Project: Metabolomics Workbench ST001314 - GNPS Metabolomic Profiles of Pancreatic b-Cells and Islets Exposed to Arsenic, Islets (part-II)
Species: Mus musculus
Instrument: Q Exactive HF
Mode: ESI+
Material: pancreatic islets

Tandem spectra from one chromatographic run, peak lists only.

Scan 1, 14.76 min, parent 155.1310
**trace, 0-4%** 80.9930 90.9033 90.9488 93.9353 94.9434 111.0227 118.9419 127.0019
**minor, 4-15%** 95.0081 99.0029 108.9902 120.9592 122.9747 123.0034 124.9534 127.0346 136.9542
**major, 15-50%** 60.0809 106.9434 108.9589
**dominant, 50-100%** 113.0187 141.0134

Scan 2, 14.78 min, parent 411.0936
**trace, 0-4%** 343.2269 344.1361 351.1815 393.2651 396.0729
**minor, 4-15%** 379.2508
**major, 15-50%** 343.1307
**dominant, 50-100%** 411.0933

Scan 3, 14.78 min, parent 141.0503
**trace, 0-4%** 82.9463 99.0023 123.0555 125.0391
**minor, 4-15%** 95.0082 96.9623
**dominant, 50-100%** 113.0189 127.0345

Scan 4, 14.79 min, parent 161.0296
**trace, 0-4%** 95.0083
**minor, 4-15%** 96.9375 97.0042 113.0188 114.9485 119.0173 132.9586 133.0249 146.9738 147.0148 147.0410
**major, 15-50%** 127.0346
**dominant, 50-100%** 115.0146 129.0302

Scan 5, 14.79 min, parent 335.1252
**trace, 0-4%** 84.9592 89.0588 91.0535 95.0841 109.8888 133.0842 195.0603 195.1228 204.0855 257.1421 293.1634 303.1407 303.2246 331.7428
**minor, 4-15%** 275.1508
**dominant, 50-100%** 335.1216

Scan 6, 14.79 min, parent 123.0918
**trace, 0-4%** 67.0541 76.9329 83.0603 90.9485 95.0852 95.9508 96.0436 107.9442 109.9662 111.9465 113.0193 118.9429
**minor, 4-15%** 59.9304 60.9381 77.9407 81.0699 93.9356 94.9439 120.9586
**major, 15-50%** 106.9434 108.9590
**dominant, 50-100%** 123.0938

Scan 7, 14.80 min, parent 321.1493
**trace, 0-4%** 84.9594 184.8872 261.1366 279.1463 293.1286
**minor, 4-15%** 173.0784 247.1206 265.1305 275.1134
**dominant, 50-100%** 321.1496

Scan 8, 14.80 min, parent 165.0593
**minor, 4-15%** 69.9829 70.9803 87.9936 88.9904 91.9398 102.0094 102.9703 106.0040 116.9859 119.0189 120.9804 122.9580 134.0359 134.9964 138.0306 139.0274 152.9691
**major, 15-50%** 121.0164
**dominant, 50-100%** 84.9597 104.9483 106.9638 120.0200

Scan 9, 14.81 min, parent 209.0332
**trace, 0-4%** 98.9867 116.9865 120.9814 134.9937 149.0122 162.9595 181.0019
**minor, 4-15%** 100.9583 102.9703 144.9839 177.0064
**major, 15-50%** 162.9951
**dominant, 50-100%** 84.9597

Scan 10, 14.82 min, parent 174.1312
**trace, 0-4%** 84.9438 88.0216 96.9636 114.9645 116.9675 117.9663 130.9814 131.9819 132.9791 145.0887 145.9979 157.9984 159.1040
**minor, 4-15%** 118.0672 132.0812 142.9492 159.0153 160.9609
**major, 15-50%** 98.9595 160.0141 161.0099
**dominant, 50-100%** 174.1286

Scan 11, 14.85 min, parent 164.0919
**minor, 4-15%** 56.9425 72.9370 74.9527 86.9927 90.9475 105.9350 118.9428 133.0347 135.9565 137.0293 149.9725 150.9686
**major, 15-50%** 68.9822 87.9715 88.9683 101.0083 131.9615 132.9582
**dominant, 50-100%** 99.9351 104.9633 117.9457 119.0189

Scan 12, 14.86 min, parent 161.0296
**trace, 0-4%** 95.0088 132.9589
**minor, 4-15%** 96.9377 97.0040 113.0189 114.9491 119.0178 133.0249 146.9738 147.0146 147.0405
**major, 15-50%** 127.0346
**dominant, 50-100%** 115.0145 129.0302

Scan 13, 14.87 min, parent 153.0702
**trace, 0-4%** 107.9709 124.9734 139.0536
**minor, 4-15%** 56.9649 58.9429 84.9594 88.9911 91.9404 92.9477 111.0228 116.9469 118.9635 121.0157 122.9585 134.9586 138.9726
**major, 15-50%** 70.9803 120.9791 125.0388
**dominant, 50-100%** 88.9525 104.9481 106.9636

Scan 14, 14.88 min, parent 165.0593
**minor, 4-15%** 70.9803 87.9935 88.9905 91.9398 102.0093 102.9703 106.0042 116.9858 119.0191 120.9804 122.9580 134.0357 134.9964 138.9537 139.0270 152.9693
**major, 15-50%** 121.0164 138.0307
**dominant, 50-100%** 84.9597 104.9483 106.9638 120.0201

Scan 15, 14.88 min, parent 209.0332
**trace, 0-4%** 98.9861 116.9829 120.9806 134.9976 144.9486 149.0121 181.0016
**minor, 4-15%** 100.9581 102.9703 144.9838 162.9591 177.0104
**major, 15-50%** 162.9946
**dominant, 50-100%** 84.9597

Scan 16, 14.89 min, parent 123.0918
**trace, 0-4%** 76.9327 80.0490 81.0697 83.0601 90.9489 95.0852 95.9510 99.0027 107.9448 109.9659 112.9535 113.0193 118.9431
**minor, 4-15%** 59.9302 60.9382 77.9412 93.9356 94.9437 120.9591
**major, 15-50%** 106.9433 108.9589
**dominant, 50-100%** 123.0938

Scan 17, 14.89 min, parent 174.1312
**trace, 0-4%** 84.9437 88.0213 96.9634 114.9641 116.9664 117.9660 130.9817 131.9821 132.9785 145.0880 145.9980 157.9976 159.0157 159.1044
**minor, 4-15%** 118.0671 132.0811 142.9494 160.9606
**major, 15-50%** 98.9594 160.0139 161.0098
**dominant, 50-100%** 174.1283

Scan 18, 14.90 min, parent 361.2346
**minor, 4-15%** 91.0527 137.1620
**major, 15-50%** 347.2086 347.8633
**dominant, 50-100%** 84.9594 305.1635 329.2057

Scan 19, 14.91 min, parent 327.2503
**trace, 0-4%** 84.9592 174.9918 217.0576 295.1562 313.2018
**minor, 4-15%** 98.9841
**major, 15-50%** 310.3095
**dominant, 50-100%** 327.2507

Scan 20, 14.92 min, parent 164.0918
**minor, 4-15%** 72.9371 74.9527 86.9529 86.9927 90.9477 105.9347 118.9428 133.0346 135.9566 137.0294 149.9723 150.9691
**major, 15-50%** 68.9822 87.9715 88.9684 101.0083 131.9614 132.9582
**dominant, 50-100%** 99.9351 104.9634 117.9457 119.0189

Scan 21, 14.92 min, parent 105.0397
**minor, 4-15%** 60.0446 77.0079
**dominant, 50-100%** 70.0653 88.0757

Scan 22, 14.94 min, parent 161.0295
**trace, 0-4%** 95.0085 132.9581
**minor, 4-15%** 96.9376 97.0040 113.0186 114.9488 119.0172 133.0251 146.9734 147.0149 147.0407
**major, 15-50%** 127.0346
**dominant, 50-100%** 115.0145 129.0301

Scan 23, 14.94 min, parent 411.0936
**trace, 0-4%** 343.2155 379.2417 388.2256
**minor, 4-15%** 343.1307
**dominant, 50-100%** 411.0930

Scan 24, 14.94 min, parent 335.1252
**trace, 0-4%** 57.0698 67.0542 81.0695 84.9598 89.0593 90.9765 91.0541 107.0842 109.1009 121.1002 123.1145 204.0856 216.8421 237.2985 257.1390 303.1238 303.2238
**minor, 4-15%** 95.0850 275.1504
**dominant, 50-100%** 335.1218

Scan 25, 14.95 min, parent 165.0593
**minor, 4-15%** 56.9650 69.9830 70.9803 87.9937 88.9906 91.9399 102.9703 106.0044 119.0189 120.9807 122.9581 134.0358 138.9538 139.0274 152.9691
**major, 15-50%** 102.0093 121.0165 138.0306
**dominant, 50-100%** 84.9597 104.9483 106.9638 120.0201

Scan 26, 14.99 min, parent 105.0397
**major, 15-50%** 60.0446
**dominant, 50-100%** 70.0652 88.0757

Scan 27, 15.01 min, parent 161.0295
**trace, 0-4%** 95.0077
**minor, 4-15%** 96.9378 97.0041 113.0188 114.9481 119.0173 132.9585 133.0249 146.9735 147.0148 147.0409
**major, 15-50%** 127.0346
**dominant, 50-100%** 115.0145 129.0302

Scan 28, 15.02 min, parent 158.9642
**trace, 0-4%** 70.0642 83.9293 94.8982 94.9416 126.9685 144.9353 144.9767 145.9637
**minor, 4-15%** 96.9618 102.0901 103.0938 110.9390 112.9566 130.9631 131.0844
**major, 15-50%** 72.0443 113.0187 114.0555
**dominant, 50-100%** 90.9766 127.0346

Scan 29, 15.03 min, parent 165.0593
**minor, 4-15%** 69.9829 87.9935 88.9903 92.9479 102.9702 106.0042 119.0188 120.9434 120.9805 122.9578 134.0356 138.9532
**major, 15-50%** 70.9801 91.9398 102.0093 121.0163 138.0303 152.9688
**dominant, 50-100%** 84.9596 104.9481 106.9636 120.0199

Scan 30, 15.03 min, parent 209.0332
**trace, 0-4%** 98.9863 116.9828 120.9808 134.9944 149.0117 181.0031
**minor, 4-15%** 100.9584 102.9701 144.9832 162.9593 177.0063
**major, 15-50%** 162.9942
**dominant, 50-100%** 84.9596
